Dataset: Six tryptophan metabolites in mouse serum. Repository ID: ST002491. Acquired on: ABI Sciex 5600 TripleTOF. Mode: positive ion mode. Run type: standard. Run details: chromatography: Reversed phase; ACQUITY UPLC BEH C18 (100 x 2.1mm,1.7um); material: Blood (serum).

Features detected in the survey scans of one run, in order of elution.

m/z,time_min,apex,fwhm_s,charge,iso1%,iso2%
287.888,0.20,2.4e2,14,-,-,-
505.341,0.20,2.2e2,10,-,-,-
448.299,0.20,1.9e2,10,-,-,-
569.392,0.20,1.5e2,14,-,-,-
160.964,0.20,1.4e2,10,-,-,-
286.137,0.20,1.2e2,19,-,-,-
169.047,0.24,6.2e1,12,-,-,-
414.270,0.24,5.7e1,21,-,-,-
194.117,0.28,6.3e2,10,-,-,-
368.270,0.28,8.2e1,14,-,-,-
223.909,0.28,6.3e1,17,-,-,-
111.970,0.28,5.3e1,17,-,-,-
256.079,0.32,2.2e2,17,-,-,-
122.964,0.36,3.6e2,29,-,-,-
82.996,0.36,1.7e2,24,-,-,-
296.861,0.36,1.3e2,62,-,-,-
225.913,0.36,1.1e2,21,-,-,-
426.313,0.36,1.0e2,26,-,-,-
345.188,0.36,8.4e1,26,-,-,-
185.925,0.36,8.0e1,38,-,-,-
132.963,0.36,7.9e1,38,-,-,-
77.997,0.36,7.2e1,24,-,-,-
123.964,0.36,6.9e1,19,-,-,-
125.963,0.36,4.7e1,21,-,-,-
234.097,0.40,4.4e2,14,-,-,-
453.308,0.40,3.4e2,12,-,-,-
392.288,0.40,3.1e2,10,-,-,-
272.881,0.40,2.7e2,7,-,-,-
217.104,0.40,2.6e2,19,-,-,-
69.015,0.40,1.9e2,24,-,-,-
160.961,0.40,1.8e2,14,-,-,-
67.021,0.40,1.7e2,40,-,-,-
81.937,0.40,1.6e2,12,-,-,-
68.993,0.40,1.5e2,21,-,-,-
82.014,0.40,1.4e2,17,-,-,-
355.108,0.40,1.3e2,7,-,-,-
249.183,0.40,1.3e2,36,-,-,-
273.890,0.40,1.2e2,50,-,-,-
91.014,0.40,1.1e2,17,-,-,-
121.968,0.40,7.9e1,29,-,-,-
441.297,0.40,7.5e1,21,-,-,-
89.507,0.40,6.2e1,21,-,-,-
398.761,0.44,1.4e2,19,-,-,-
445.245,0.44,9.1e1,26,-,-,-
213.076,0.44,6.9e1,24,-,-,-
184.924,0.44,4.8e1,26,-,-,-
274.172,0.48,8.6e1,26,-,-,-
363.792,0.48,5.6e1,31,-,-,-
351.100,0.48,5.0e1,36,-,-,-
277.861,0.52,9.4e1,24,-,-,-
327.177,0.56,1.5e2,17,-,-,-
363.075,0.56,1.2e2,14,-,-,-
187.923,0.56,1.2e2,55,-,-,-
255.833,0.56,1.1e2,36,-,-,-
304.892,0.56,1.0e2,31,-,-,-
239.238,0.56,9.7e1,26,-,-,-
223.989,0.56,8.8e1,48,-,-,-
256.893,0.56,7.3e1,19,-,-,-
142.989,0.56,7.3e1,21,-,-,-
183.931,0.56,7.0e1,26,-,-,-
73.532,0.56,5.6e1,14,-,-,-
154.966,0.60,3.1e2,10,-,-,-
392.815,0.60,2.9e2,14,-,-,-
176.983,0.60,2.4e2,10,-,-,-
157.965,0.60,1.8e2,10,-,-,-
384.309,0.60,1.6e2,17,-,-,-
348.886,0.60,1.3e2,17,-,-,-
181.925,0.60,1.2e2,21,-,-,-
129.956,0.60,9.6e1,71,-,-,-
331.817,0.60,9.5e1,21,-,-,-
171.064,0.60,9.4e1,29,-,-,-
109.101,0.60,9.4e1,17,-,-,-
366.809,0.60,9.2e1,19,-,-,-
276.120,0.60,9.0e1,26,-,-,-
286.129,0.60,6.1e1,14,-,-,-
137.059,0.60,5.6e1,26,-,-,-
301.076,0.64,8.1e1,52,-,-,-
295.852,0.71,8.3e1,43,-,-,-
201.073,0.71,7.7e1,19,-,-,-
463.807,0.75,1.3e2,48,-,-,-
547.346,0.75,9.8e1,45,-,-,-
286.833,0.75,9.7e1,21,-,-,-
511.347,0.75,9.0e1,31,-,-,-
160.964,0.75,8.9e1,40,-,-,-
517.300,0.75,8.7e1,24,-,-,-
368.269,0.75,8.0e1,14,-,-,-
306.890,0.75,7.3e1,24,-,-,-
203.920,0.75,5.8e1,21,-,-,-
270.887,0.75,5.6e1,21,-,-,-
256.122,0.75,5.5e1,19,-,-,-
153.127,0.75,5.4e1,26,-,-,-
373.099,0.79,2.9e2,12,-,-,-
140.994,0.79,2.2e2,19,-,-,-
245.080,0.79,1.9e2,14,-,-,-
279.094,0.79,1.8e2,57,-,-,-
241.070,0.79,1.5e2,12,-,-,-
69.011,0.79,1.5e2,21,-,-,-
271.263,0.79,1.1e2,38,-,-,-
519.143,0.79,9.9e1,14,-,-,-
116.974,0.79,9.4e1,19,-,-,-
414.270,0.79,9.3e1,24,-,-,-
374.224,0.79,9.2e1,33,-,-,-
195.100,0.79,9.1e1,43,-,-,-
52.005,0.79,9.0e1,48,-,-,-
141.071,0.79,7.7e1,33,-,-,-
200.097,0.79,7.7e1,29,-,-,-
199.929,0.79,7.7e1,29,-,-,-
79.021,0.79,6.8e1,29,-,-,-
155.971,0.79,5.4e1,33,-,-,-
237.866,0.83,2.0e2,36,-,-,-
90.947,0.83,8.7e1,62,-,-,-
84.960,0.87,1.0e3,10,-,-,-
125.986,0.87,3.2e2,12,-,-,-
61.007,0.87,3.2e2,12,-,-,-
56.965,0.87,3.2e2,12,-,-,-
214.916,0.87,1.8e2,17,-,-,-
149.953,0.87,1.6e2,12,-,-,-
219.898,0.87,1.5e2,26,-,-,-
279.865,0.87,1.4e2,10,-,-,-
201.887,0.87,1.2e2,43,-,-,-
136.924,0.87,1.2e2,14,-,-,-
278.896,0.87,8.3e1,48,-,-,-
265.860,0.87,7.1e1,24,-,-,-
184.883,0.87,6.5e1,17,-,-,-
121.028,0.87,4.6e1,33,-,-,-
234.941,0.91,9.4e1,17,-,-,-
193.121,0.91,8.8e1,74,-,-,-
221.152,0.91,7.7e1,38,-,-,-
445.123,0.95,1.6e2,17,-,-,-
505.336,0.95,1.2e2,71,-,-,-
272.155,0.95,1.1e2,74,-,-,-
512.352,0.95,9.8e1,12,-,-,-
454.298,0.95,9.2e1,14,-,-,-
216.129,0.95,8.3e1,50,-,-,-
144.981,0.95,8.2e1,36,-,-,-
244.123,0.95,7.7e1,29,-,-,-
97.028,0.95,7.2e1,38,-,-,-
209.939,0.95,6.6e1,38,-,-,-
184.962,0.95,6.1e1,26,-,-,-
134.941,0.95,6.0e1,26,-,-,-
336.860,0.95,5.6e1,24,-,-,-
392.286,0.99,4.0e2,10,-,-,-
313.142,0.99,2.0e2,21,-,-,-
446.120,0.99,1.6e2,10,-,-,-
398.764,0.99,1.6e2,26,-,-,-
281.051,0.99,1.6e2,31,-,-,-
146.935,0.99,1.5e2,12,-,-,-
286.282,0.99,1.4e2,17,-,-,-
166.958,0.99,1.3e2,14,-,-,-
191.935,0.99,1.3e2,50,-,-,-
336.127,0.99,1.2e2,21,-,-,-
447.739,0.99,1.2e2,14,-,-,-
277.866,0.99,1.2e2,26,-,-,-
231.160,0.99,1.1e2,12,-,-,-
453.309,0.99,1.0e2,36,-,-,-
360.208,0.99,9.2e1,26,-,-,-
128.020,0.99,7.7e1,29,-,-,-
177.089,0.99,5.2e1,48,-,-,-
132.932,0.99,5.1e1,10,-,-,-
445.244,1.03,9.9e1,24,-,-,-
302.851,1.03,8.7e1,14,-,-,-
315.844,1.03,8.5e1,40,-,-,-
315.142,1.03,6.7e1,29,-,-,-
75.043,1.03,6.5e1,26,-,-,-
258.139,1.03,4.9e1,14,-,-,-
125.965,1.03,4.7e1,21,-,-,-
304.891,1.07,1.1e2,48,-,-,-
103.956,1.07,5.9e1,52,-,-,-
272.878,1.11,1.3e2,52,-,-,-
217.860,1.11,7.3e1,40,-,-,-
235.169,1.11,6.5e1,14,-,-,-
336.866,1.11,5.8e1,19,-,-,-
239.236,1.11,5.5e1,19,-,-,-
358.203,1.15,1.1e2,19,-,-,-
302.166,1.15,1.0e2,29,-,-,-
287.146,1.15,8.5e1,97,-,-,-
141.936,1.15,8.3e1,14,-,-,-
153.127,1.15,7.9e1,17,-,-,-
141.052,1.15,7.4e1,40,-,-,-
291.857,1.15,7.2e1,17,-,-,-
205.085,1.15,6.8e1,21,-,-,-
241.070,1.15,6.3e1,17,-,-,-
161.970,1.15,5.4e1,17,-,-,-
137.058,1.15,5.2e1,12,-,-,-
162.969,1.19,4.4e2,10,-,-,-
372.103,1.19,3.8e2,43,-,-,-
279.182,1.19,1.8e2,14,-,-,-
300.873,1.19,1.3e2,26,-,-,-
361.235,1.19,9.6e1,14,-,-,-
203.920,1.19,9.2e1,17,-,-,-
144.958,1.19,8.9e1,17,-,-,-
220.181,1.19,6.8e1,19,-,-,-
229.105,1.23,5.8e1,40,-,-,-
60.044,1.27,2.9e2,10,-,-,-
129.052,1.27,8.3e1,33,-,-,-
223.906,1.27,6.1e1,17,-,-,-
53.939,1.31,4.7e1,40,-,-,-
118.943,1.35,1.1e2,24,-,-,-
314.163,1.35,1.0e2,31,-,-,-
197.905,1.35,6.4e1,21,-,-,-
257.247,1.39,7.4e2,74,1,18,-
285.279,1.39,4.6e2,76,-,-,-
68.982,1.39,2.0e2,36,-,-,-
453.301,1.39,1.8e2,24,-,-,-
392.814,1.39,1.5e2,10,-,-,-
371.316,1.39,1.3e2,83,-,-,-
297.083,1.39,1.1e2,71,-,-,-
483.350,1.43,2.0e2,14,-,-,-
274.171,1.43,1.6e2,14,-,-,-
109.101,1.43,9.7e1,31,-,-,-
78.778,1.47,8.6e2,7,-,-,-
65.993,1.47,8.1e2,7,-,-,-
134.956,1.47,7.0e2,7,-,-,-
179.017,1.47,6.0e2,7,-,-,-
167.954,1.47,5.7e2,7,-,-,-
62.018,1.47,4.7e2,7,-,-,-
281.901,1.47,2.0e2,17,-,-,-
102.999,1.47,1.8e2,7,-,-,-
168.918,1.47,1.6e2,7,-,-,-
330.842,1.47,1.1e2,24,-,-,-
344.178,1.47,9.7e1,64,-,-,-
135.926,1.47,4.9e1,19,-,-,-
425.312,1.51,2.4e2,21,-,-,-
180.946,1.51,1.6e2,17,-,-,-
519.140,1.51,7.4e1,24,-,-,-
176.982,1.55,4.5e2,12,-,-,-
327.179,1.55,2.0e2,19,-,-,-
525.364,1.55,2.0e2,26,-,-,-
95.016,1.55,1.2e2,31,-,-,-
217.860,1.59,6.0e1,17,-,-,-
258.141,1.63,9.6e1,43,-,-,-
90.946,1.63,8.3e1,19,-,-,-
277.860,1.63,7.5e1,19,-,-,-
141.938,1.63,6.1e1,24,-,-,-
185.114,1.63,5.5e1,21,-,-,-
226.952,1.63,5.3e1,21,-,-,-
215.087,1.63,5.0e1,24,-,-,-
343.173,1.67,2.2e2,50,-,-,-
241.884,1.67,1.2e2,29,-,-,-
295.852,1.67,1.0e2,10,-,-,-
246.860,1.67,7.1e1,14,-,-,-
115.938,1.67,5.9e1,33,-,-,-
134.080,1.67,4.6e1,14,-,-,-
277.096,1.70,7.0e1,14,-,-,-
121.028,1.70,4.8e1,26,-,-,-
97.968,1.74,7.9e2,86,-,-,-
355.851,1.74,1.6e2,19,-,-,-
138.971,1.74,1.4e2,17,-,-,-
69.015,1.74,8.7e1,19,-,-,-
263.866,1.74,7.4e1,26,-,-,-
132.964,1.74,7.0e1,19,-,-,-
279.181,1.74,6.7e1,31,-,-,-
245.894,1.74,6.3e1,14,-,-,-
66.019,1.74,5.8e1,26,-,-,-
121.065,1.74,5.7e1,26,-,-,-
97.028,1.74,4.7e1,36,-,-,-
219.174,1.74,4.5e1,17,-,-,-
143.958,1.78,4.3e2,55,-,-,-
269.136,1.78,2.6e2,17,-,-,-
278.893,1.78,2.2e2,14,-,-,-
191.938,1.78,1.9e2,14,-,-,-
275.160,1.78,1.8e2,21,-,-,-
140.993,1.78,1.6e2,38,-,-,-
369.195,1.78,1.5e2,29,-,-,-
355.069,1.78,1.5e2,74,-,-,-
101.965,1.78,1.5e2,10,-,-,-
210.926,1.78,1.4e2,17,-,-,-
98.984,1.78,1.4e2,24,-,-,-
130.158,1.78,1.4e2,12,-,-,-
135.945,1.78,1.3e2,40,-,-,-
302.164,1.78,1.2e2,14,-,-,-
408.787,1.78,1.2e2,24,-,-,-
393.294,1.78,1.1e2,29,-,-,-
157.967,1.78,1.0e2,33,-,-,-
155.069,1.78,9.8e1,45,-,-,-
313.142,1.78,9.0e1,24,-,-,-
234.945,1.78,8.4e1,40,-,-,-
125.965,1.78,6.7e1,31,-,-,-
415.232,1.82,7.4e1,17,-,-,-
355.109,1.82,7.0e1,36,-,-,-
203.921,1.82,4.4e1,17,-,-,-
75.043,1.86,8.6e1,59,-,-,-
426.309,1.86,5.6e1,21,-,-,-
129.052,1.90,1.1e3,10,-,-,-
59.049,1.90,2.7e2,40,-,-,-
341.093,1.90,1.1e2,55,-,-,-
445.121,1.90,1.1e2,62,-,-,-
52.005,1.90,7.3e1,86,-,-,-
331.814,1.90,6.8e1,38,-,-,-
153.127,1.90,4.4e1,38,-,-,-
293.198,1.94,1.4e2,29,-,-,-
247.893,1.94,1.2e2,38,-,-,-
158.153,1.94,1.1e2,21,-,-,-
583.405,1.94,1.0e2,26,-,-,-
286.135,1.94,9.6e1,31,-,-,-
235.168,1.94,9.5e1,36,-,-,-
322.873,1.94,9.5e1,21,-,-,-
257.100,1.94,9.4e1,57,-,-,-
213.922,1.94,9.1e1,26,-,-,-
225.914,1.94,8.5e1,14,-,-,-
195.100,1.94,8.2e1,36,-,-,-
445.241,1.94,7.5e1,29,-,-,-
123.043,1.94,6.1e1,71,-,-,-
371.102,1.98,5.9e2,83,-,-,-
251.186,1.98,2.3e2,62,-,-,-
146.936,1.98,1.8e2,10,-,-,-
126.968,1.98,1.7e2,29,-,-,-
463.806,1.98,1.6e2,33,-,-,-
382.790,1.98,1.6e2,12,-,-,-
255.834,1.98,1.5e2,17,-,-,-
139.112,1.98,1.4e2,12,-,-,-
387.199,1.98,1.4e2,21,-,-,-
185.985,1.98,1.3e2,14,-,-,-
184.056,1.98,1.3e2,19,-,-,-
332.214,1.98,1.2e2,67,-,-,-
100.931,1.98,1.2e2,10,-,-,-
371.315,1.98,1.2e2,19,-,-,-
118.941,1.98,1.2e2,40,-,-,-
223.063,1.98,1.1e2,31,-,-,-
56.049,1.98,9.6e1,17,-,-,-
69.045,1.98,9.6e1,24,-,-,-
191.105,1.98,9.2e1,45,-,-,-
315.141,1.98,8.7e1,24,-,-,-
164.920,1.98,7.4e1,21,-,-,-
145.034,1.98,6.4e1,21,-,-,-
169.049,1.98,5.8e1,17,-,-,-
123.080,2.02,1.2e2,14,-,-,-
276.899,2.02,7.0e1,31,-,-,-
511.350,2.02,6.5e1,17,-,-,-
228.089,2.02,5.7e1,17,-,-,-
61.028,2.02,5.3e1,26,-,-,-
194.117,2.06,5.4e2,14,-,-,-
392.289,2.06,1.2e2,48,-,-,-
108.080,2.10,2.5e2,10,-,-,-
371.205,2.14,2.2e2,109,-,-,-
533.330,2.14,1.2e2,55,-,-,-
230.890,2.14,9.8e1,59,-,-,-
177.089,2.14,8.6e1,26,-,-,-
256.892,2.14,8.2e1,19,-,-,-
144.984,2.14,6.0e1,24,-,-,-
131.929,2.18,5.7e2,252,-,-,-
154.967,2.18,2.9e2,10,-,-,-
156.041,2.18,2.8e2,17,-,-,-
210.938,2.18,2.1e2,12,-,-,-
315.845,2.18,2.1e2,14,3,52,-
183.927,2.18,2.0e2,14,-,-,-
249.186,2.18,2.0e2,45,-,-,-
379.033,2.18,1.8e2,14,-,-,-
288.919,2.18,1.7e2,14,-,-,-
184.923,2.18,1.6e2,17,-,-,-
74.059,2.18,1.4e2,7,-,-,-
239.088,2.18,1.4e2,31,-,-,-
187.924,2.18,1.3e2,31,-,-,-
246.863,2.18,1.2e2,17,-,-,-
262.861,2.18,1.2e2,45,-,-,-
181.926,2.18,9.1e1,29,-,-,-
95.973,2.18,8.8e1,62,-,-,-
174.953,2.18,6.0e1,48,-,-,-
150.930,2.18,5.5e1,17,-,-,-
218.926,2.18,5.0e1,17,-,-,-
256.080,2.22,2.6e2,17,-,-,-
155.002,2.22,1.1e2,43,-,-,-
171.064,2.22,7.7e1,26,-,-,-
171.100,2.22,5.9e1,19,-,-,-
241.883,2.26,1.1e2,14,-,-,-
279.862,2.26,6.2e1,17,-,-,-
121.064,2.26,3.8e1,14,-,-,-
213.074,2.30,1.1e2,43,-,-,-
327.139,2.30,5.7e1,29,-,-,-
146.937,2.30,4.7e1,17,-,-,-
178.122,2.34,1.7e2,36,-,-,-
374.222,2.34,1.5e2,57,-,-,-
160.964,2.34,1.5e2,36,-,-,-
276.118,2.34,1.4e2,33,-,-,-
124.073,2.34,9.5e1,36,-,-,-
313.143,2.34,9.4e1,36,-,-,-
279.180,2.34,8.6e1,29,-,-,-
388.239,2.34,8.3e1,24,-,-,-
115.939,2.34,7.6e1,12,-,-,-
157.046,2.34,7.4e1,38,-,-,-
200.098,2.34,6.5e1,26,-,-,-
281.051,2.34,5.8e1,40,-,-,-
90.947,2.34,5.5e1,26,-,-,-
417.246,2.38,4.4e2,12,-,-,-
161.095,2.38,2.1e2,10,-,-,-
293.194,2.38,1.9e2,14,-,-,-
295.854,2.38,1.7e2,26,-,-,-
253.180,2.38,1.4e2,17,-,-,-
547.344,2.38,1.3e2,26,-,-,-
432.269,2.38,1.3e2,14,-,-,-
108.961,2.38,1.2e2,40,-,-,-
139.075,2.38,1.0e2,33,-,-,-
315.143,2.38,6.5e1,14,-,-,-
269.075,2.38,6.0e1,26,-,-,-
226.913,2.38,5.5e1,14,-,-,-
184.960,2.38,5.0e1,14,-,-,-
75.026,2.42,1.3e3,14,-,-,-
189.961,2.42,9.5e2,12,-,-,-
820.860,2.42,6.9e1,17,-,-,-
185.116,2.42,5.4e1,26,-,-,-
